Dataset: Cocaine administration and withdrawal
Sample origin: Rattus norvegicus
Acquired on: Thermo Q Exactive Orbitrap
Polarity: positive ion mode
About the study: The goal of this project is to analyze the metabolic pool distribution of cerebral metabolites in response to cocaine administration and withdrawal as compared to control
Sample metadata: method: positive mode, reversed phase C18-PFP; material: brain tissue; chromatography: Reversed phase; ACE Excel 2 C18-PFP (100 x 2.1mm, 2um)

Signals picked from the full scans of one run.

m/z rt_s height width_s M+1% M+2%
698.1 181 4.0e4 3 64 -
671.8 181 4.0e4 4 - -
676.8 181 3.5e4 5 - -
841.5 181 8.3e4 3 - -
612.0 181 6.5e4 4 - -
811.8 181 5.9e4 5 - -
637.2 181 5.6e4 4 - -
607.0 181 4.9e4 3 - -
712.7 181 4.8e4 7 - -
750.9 181 4.7e4 3 48 -
649.9 181 4.3e4 4 - -
606.0 181 3.9e4 3 - -
733.9 181 3.0e4 4 - -
579.1 181 2.9e4 5 - -
573.8 181 2.9e4 4 - -
859.6 181 2.8e4 6 - -
279.2 182 9.5e4 2 - -
590.7 182 9.4e4 3 - -
971.6 182 9.3e4 2 - -
801.8 182 7.5e4 2 - -
611.2 182 7.3e4 4 - -
793.5 182 6.9e4 2 - -
728.6 182 6.8e4 5 - -
280.2 182 6.0e4 2 - -
660.6 182 5.7e4 5 - -
598.1 182 5.3e4 5 - -
688.8 182 4.7e4 6 - -
762.1 182 4.3e4 4 - -
739.8 182 4.1e4 3 - -
693.5 182 4.0e4 4 - -
625.2 182 3.4e4 5 - -
616.4 182 3.2e4 3 - -
632.0 182 3.1e4 5 - -
984.1 182 2.8e4 2 - -
556.4 182 2.8e4 3 - -
744.6 182 9.3e4 2 - -
730.9 182 7.6e4 3 - -
636.3 182 5.4e4 3 - -
610.1 182 4.7e4 6 - -
815.7 182 4.0e4 4 - -
711.0 182 3.3e4 3 - -
622.9 182 3.1e4 6 - -
703.1 182 2.9e4 5 - -
899.0 182 2.9e4 1 - -
729.6 183 8.6e4 4 - -
583.4 183 8.4e4 3 - -
216.2 183 8.2e4 2 - -
650.9 183 5.4e4 4 - -
831.5 183 4.7e4 3 - -
572.3 183 3.4e4 5 - -
333.1 183 3.3e4 2 - -
764.3 183 3.2e4 6 - -
574.8 183 2.7e4 3 - -
673.1 183 9.6e4 4 - -
95.3 183 7.8e4 2 - -
628.4 183 6.8e4 2 - -
793.0 183 6.4e4 4 - -
212.6 183 4.3e4 3 - -
554.7 183 4.2e4 3 - -
812.2 183 4.1e4 3 - -
725.4 183 3.8e4 8 - -
792.1 183 3.7e4 5 - -
462.2 183 3.4e4 2 - -
943.0 183 2.7e4 12 - -
767.0 183 1.3e5 3 - -
346.2 183 1.2e5 2 - -
692.5 183 8.2e4 3 - -
756.3 183 8.1e4 2 73 -
347.2 183 5.8e4 2 - -
681.0 183 5.8e4 3 - -
760.3 183 5.4e4 3 - -
571.5 183 4.4e4 3 - -
745.2 183 4.1e4 3 - -
704.4 183 4.1e4 3 - -
225.2 183 4.1e4 3 - -
759.1 183 4.0e4 4 - -
576.7 183 4.0e4 4 - -
799.7 183 3.8e4 2 - -
835.8 183 3.0e4 2 - -
403.0 183 2.8e4 2 - -
897.4 184 9.3e4 2 - -
755.8 184 7.3e4 3 - -
211.2 184 7.0e4 4 - -
764.9 184 5.6e4 5 - -
666.0 184 5.3e4 3 - -
576.2 184 4.7e4 2 - -
614.2 184 4.7e4 6 - -
782.4 184 4.7e4 2 - -
645.5 184 4.1e4 3 59 -
728.1 184 3.9e4 6 - -
615.0 184 3.4e4 4 - -
694.6 184 3.0e4 6 - -
938.5 184 3.0e4 4 70 -
644.5 184 2.9e4 4 - -
958.4 184 1.3e5 4 - -
800.3 184 5.6e4 4 - -
707.7 184 5.6e4 1 - -
779.6 184 4.9e4 3 - -
999.4 184 4.7e4 5 - -
778.6 184 4.7e4 5 - -
